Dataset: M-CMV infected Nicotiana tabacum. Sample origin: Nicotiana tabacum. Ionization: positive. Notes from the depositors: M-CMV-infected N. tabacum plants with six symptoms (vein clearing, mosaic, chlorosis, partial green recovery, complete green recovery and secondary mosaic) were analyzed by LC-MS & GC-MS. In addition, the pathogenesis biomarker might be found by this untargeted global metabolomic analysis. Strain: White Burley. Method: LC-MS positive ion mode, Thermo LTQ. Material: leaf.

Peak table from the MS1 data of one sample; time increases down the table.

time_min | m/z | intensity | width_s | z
5.76 | 853.0 | 1.8e4 | 3 | -
5.76 | 817.4 | 1.4e4 | 3 | -
5.76 | 779.9 | 7.6e4 | 7 | -
5.76 | 949.8 | 1.7e4 | 9 | 1
5.76 | 837.2 | 1.5e4 | 4 | -
5.76 | 873.7 | 1.5e4 | 9 | -
5.76 | 681.8 | 1.3e4 | 3 | 1
5.77 | 683.1 | 6.5e4 | 1 | -
5.77 | 848.8 | 3.4e4 | 6 | -
5.78 | 331.3 | 4.5e4 | 3 | -
5.78 | 766.2 | 3.4e4 | 2 | -
5.78 | 825.8 | 3.0e4 | 8 | -
5.78 | 835.1 | 2.5e4 | 5 | -
5.78 | 201.0 | 2.2e4 | 24 | -
5.78 | 892.3 | 2.2e4 | 4 | -
5.78 | 630.7 | 1.6e4 | 2 | -
5.78 | 313.4 | 1.5e4 | 8 | -
5.79 | 979.9 | 3.5e4 | 6 | 1
5.79 | 881.3 | 3.3e4 | 5 | -
5.79 | 777.2 | 2.9e4 | 5 | -
5.79 | 904.0 | 2.9e4 | 10 | -
5.79 | 821.8 | 2.9e4 | 6 | -
5.79 | 906.0 | 2.3e4 | 3 | -
5.79 | 615.7 | 1.9e4 | 7 | 1
5.79 | 619.8 | 1.7e4 | 4 | -
5.79 | 796.7 | 1.4e4 | 6 | -
5.79 | 599.6 | 4.6e4 | 3 | -
5.79 | 968.1 | 4.2e4 | 3 | -
5.79 | 624.6 | 3.8e4 | 4 | -
5.79 | 760.9 | 2.2e4 | 3 | -
5.79 | 286.7 | 1.9e4 | 6 | -
5.79 | 901.9 | 1.7e4 | 8 | -
5.79 | 996.7 | 1.7e4 | 8 | 1
5.79 | 792.6 | 1.6e4 | 4 | -
5.79 | 400.3 | 1.5e4 | 3 | -
5.79 | 665.7 | 1.5e4 | 3 | -
5.79 | 707.8 | 1.4e4 | 5 | -
5.79 | 151.2 | 1.4e4 | 18 | -
5.79 | 926.6 | 1.3e4 | 5 | -
5.80 | 408.2 | 5.1e4 | 1 | 1
5.80 | 969.4 | 3.4e4 | 4 | -
5.80 | 623.7 | 3.0e4 | 3 | -
5.80 | 864.6 | 2.0e4 | 8 | -
5.80 | 819.9 | 1.9e4 | 2 | -
5.80 | 792.2 | 1.8e4 | 5 | -
5.80 | 835.7 | 1.6e4 | 3 | -
5.80 | 704.7 | 1.4e4 | 12 | -
5.80 | 287.2 | 1.4e4 | 6 | -
5.81 | 374.3 | 4.3e4 | 2 | 1
5.81 | 379.4 | 3.0e4 | 2 | -
5.81 | 303.5 | 2.5e4 | 3 | -
5.81 | 898.0 | 1.6e4 | 13 | 1
5.81 | 748.8 | 1.6e4 | 7 | -
5.81 | 736.1 | 1.6e4 | 2 | -
5.82 | 584.7 | 5.6e4 | 4 | -
5.82 | 759.7 | 2.0e4 | 6 | -
5.82 | 791.9 | 1.7e4 | 4 | -
5.82 | 197.2 | 1.4e4 | 13 | -
5.82 | 949.1 | 1.3e4 | 4 | -
5.82 | 916.5 | 7.3e4 | 10 | -
5.82 | 915.3 | 4.8e4 | 6 | -
5.82 | 614.4 | 3.7e4 | 7 | -
5.82 | 340.6 | 3.5e4 | 4 | 1
5.82 | 597.7 | 2.0e4 | 3 | -
5.82 | 754.0 | 1.8e4 | 4 | -
5.82 | 988.3 | 1.6e4 | 10 | -
5.82 | 592.5 | 1.6e4 | 3 | -
5.82 | 951.9 | 1.5e4 | 7 | -
5.82 | 858.8 | 1.4e4 | 6 | -
5.82 | 361.5 | 1.3e4 | 6 | -
5.83 | 524.7 | 3.6e4 | 2 | -
5.83 | 977.7 | 3.2e4 | 3 | -
5.83 | 782.0 | 2.9e4 | 5 | -
5.83 | 855.8 | 2.6e4 | 4 | -
5.83 | 963.9 | 2.1e4 | 3 | -
5.83 | 663.1 | 1.8e4 | 8 | -
5.83 | 776.7 | 1.8e4 | 2 | -
5.84 | 567.5 | 6.8e4 | 4 | 1
5.84 | 938.1 | 4.4e4 | 6 | -
5.84 | 851.9 | 2.9e4 | 8 | -
5.84 | 969.9 | 2.9e4 | 4 | -
5.84 | 548.3 | 2.8e4 | 2 | 1
5.84 | 964.6 | 2.3e4 | 8 | -
5.84 | 284.4 | 2.0e4 | 1 | -
5.84 | 902.9 | 1.7e4 | 9 | -
5.84 | 854.9 | 1.6e4 | 14 | -
5.84 | 926.1 | 1.4e4 | 15 | -
5.84 | 914.5 | 7.5e4 | 18 | -
5.84 | 930.3 | 3.3e4 | 7 | 1
5.84 | 295.1 | 2.4e4 | 13 | -
5.84 | 625.6 | 1.9e4 | 4 | 1
5.84 | 872.8 | 1.4e4 | 10 | -
5.85 | 765.7 | 5.6e4 | 4 | -
5.85 | 937.7 | 4.1e4 | 6 | -
5.85 | 889.4 | 3.9e4 | 8 | -
5.85 | 367.5 | 1.5e4 | 3 | -
5.85 | 951.3 | 1.3e4 | 4 | -
5.86 | 724.2 | 4.4e4 | 2 | -
5.86 | 729.7 | 4.2e4 | 3 | 1
5.86 | 839.4 | 3.9e4 | 4 | 1
5.86 | 587.6 | 3.9e4 | 3 | 1
5.86 | 882.7 | 3.8e4 | 3 | -
5.86 | 244.3 | 3.2e4 | 3 | -
5.86 | 366.5 | 2.7e4 | 3 | -
5.86 | 861.8 | 1.7e4 | 5 | -
5.86 | 751.6 | 1.6e4 | 4 | -
5.86 | 867.3 | 1.5e4 | 2 | -
5.86 | 843.2 | 1.5e4 | 3 | -
5.86 | 944.9 | 1.4e4 | 8 | -
5.87 | 923.2 | 2.9e4 | 2 | 1
5.87 | 822.8 | 2.3e4 | 5 | -
5.87 | 838.6 | 1.8e4 | 8 | -
5.87 | 709.8 | 1.7e4 | 2 | 1
5.87 | 819.8 | 1.5e4 | 4 | -
5.87 | 621.5 | 6.9e4 | 2 | 1
5.87 | 827.7 | 6.6e4 | 2 | -
5.87 | 611.7 | 5.4e4 | 3 | 1
5.87 | 360.3 | 2.7e4 | 5 | -
5.87 | 938.7 | 2.6e4 | 6 | -
5.87 | 666.5 | 1.5e4 | 3 | -
5.88 | 322.5 | 6.1e4 | 2 | 1
5.88 | 780.8 | 4.2e4 | 10 | 1
5.88 | 781.4 | 2.7e4 | 4 | -
5.88 | 469.7 | 2.6e4 | 5 | 1
5.88 | 883.1 | 2.0e4 | 2 | -
5.89 | 934.6 | 4.2e4 | 2 | -
5.89 | 939.8 | 3.1e4 | 9 | 1
5.89 | 906.6 | 3.0e4 | 11 | -
5.89 | 892.4 | 2.5e4 | 4 | -
5.89 | 239.2 | 1.5e4 | 13 | -
5.89 | 862.6 | 1.5e4 | 3 | -
5.89 | 922.9 | 1.4e4 | 3 | -
5.89 | 899.9 | 1.3e4 | 8 | -
5.89 | 610.4 | 1.3e4 | 8 | -
5.90 | 95.7 | 4.1e4 | 3 | -
5.90 | 159.0 | 3.6e4 | 18 | -
5.90 | 641.9 | 3.4e4 | 3 | 1
5.90 | 636.5 | 3.4e4 | 6 | 1
5.90 | 754.6 | 2.6e4 | 9 | -
5.90 | 918.5 | 2.4e4 | 6 | -
5.90 | 644.1 | 2.2e4 | 3 | -
5.90 | 736.8 | 1.8e4 | 2 | 1
5.90 | 924.1 | 1.7e4 | 4 | -
5.90 | 868.6 | 1.4e4 | 3 | -
5.90 | 894.5 | 1.4e4 | 3 | -
5.90 | 294.7 | 1.3e4 | 5 | -
5.90 | 949.6 | 1.3e4 | 3 | -
5.90 | 431.5 | 5.6e4 | 2 | -
5.90 | 919.8 | 4.5e4 | 4 | -
5.90 | 850.8 | 3.4e4 | 19 | -
5.90 | 984.1 | 1.5e4 | 4 | -
5.91 | 914.8 | 5.6e4 | 4 | -
5.91 | 471.6 | 4.1e4 | 3 | -
5.91 | 798.5 | 3.3e4 | 4 | -
5.91 | 780.5 | 2.7e4 | 5 | -
5.92 | 833.8 | 5.4e4 | 4 | 1
5.92 | 227.1 | 2.5e4 | 9 | -
5.92 | 706.9 | 1.9e4 | 7 | -
5.92 | 875.5 | 4.0e4 | 3 | -
5.92 | 849.8 | 3.8e4 | 3 | -
5.92 | 580.8 | 2.3e4 | 2 | -
5.92 | 824.0 | 1.7e4 | 4 | -
5.92 | 437.6 | 1.7e4 | 5 | -
5.92 | 122.2 | 1.4e4 | 6 | -
5.92 | 856.4 | 1.4e4 | 3 | -
5.93 | 889.9 | 5.0e4 | 6 | -
5.93 | 549.5 | 3.8e4 | 2 | -
5.93 | 581.5 | 3.6e4 | 2 | 1
5.93 | 432.4 | 2.8e4 | 3 | 1
5.93 | 875.9 | 2.3e4 | 3 | -
5.93 | 792.0 | 2.1e4 | 3 | -
5.93 | 968.8 | 2.0e4 | 6 | -
5.93 | 631.5 | 1.8e4 | 3 | 1
5.93 | 627.3 | 1.6e4 | 6 | 1
5.94 | 705.8 | 4.6e4 | 5 | -
5.94 | 976.9 | 3.1e4 | 3 | -
5.95 | 880.7 | 3.3e4 | 5 | -
5.95 | 895.9 | 2.9e4 | 7 | -
5.95 | 86.3 | 2.7e4 | 4 | -
5.95 | 938.8 | 1.9e4 | 4 | -
5.95 | 971.7 | 1.8e4 | 4 | -
5.95 | 707.8 | 1.7e4 | 2 | -
5.95 | 301.3 | 5.3e4 | 8 | -
5.95 | 311.4 | 4.8e4 | 2 | -
5.95 | 881.7 | 4.1e4 | 4 | -
5.95 | 879.9 | 3.6e4 | 3 | -
5.95 | 967.8 | 3.2e4 | 5 | -
5.95 | 662.9 | 2.7e4 | 2 | -
5.95 | 831.8 | 2.7e4 | 5 | -
5.95 | 883.0 | 2.6e4 | 3 | 1
5.95 | 312.4 | 2.4e4 | 2 | -
5.95 | 923.1 | 2.2e4 | 5 | -
5.95 | 685.9 | 2.1e4 | 3 | 1
5.95 | 837.8 | 1.9e4 | 5 | 1
5.95 | 847.6 | 1.8e4 | 3 | -
5.95 | 683.7 | 1.8e4 | 12 | -
5.95 | 931.9 | 1.4e4 | 3 | -
5.95 | 998.0 | 1.3e4 | 3 | -
5.95 | 901.8 | 1.3e4 | 2 | -
5.96 | 789.8 | 6.3e4 | 4 | -
